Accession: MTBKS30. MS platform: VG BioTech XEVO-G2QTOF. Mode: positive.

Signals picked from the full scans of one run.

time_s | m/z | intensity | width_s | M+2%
86 | 84.0 | 5.1e1 | 6 | -
168 | 163.0 | 2.4e2 | 7 | -
352 | 531.2 | 1.4e2 | 3 | -
352 | 416.2 | 2.3e1 | 3 | -
354 | 469.3 | 1.6e2 | 3 | -
674 | 101.1 | 5.5e1 | 13 | -
682 | 102.1 | 2.6e1 | 8 | -
708 | 101.1 | 2.9e1 | 5 | -
721 | 101.1 | 7.3e1 | 8 | -
722 | 104.1 | 4.1e1 | 5 | -
727 | 102.1 | 3.9e1 | 7 | -
744 | 102.1 | 2.6e1 | 7 | -
754 | 102.1 | 4.5e1 | 5 | -
759 | 102.1 | 8.5e1 | 6 | -
766 | 101.0 | 3.8e1 | 7 | -
782 | 98.0 | 6.1e1 | 5 | -
797 | 142.0 | 1.2e2 | 7 | -
800 | 98.0 | 1.5e2 | 7 | -
803 | 142.0 | 1.5e2 | 4 | -
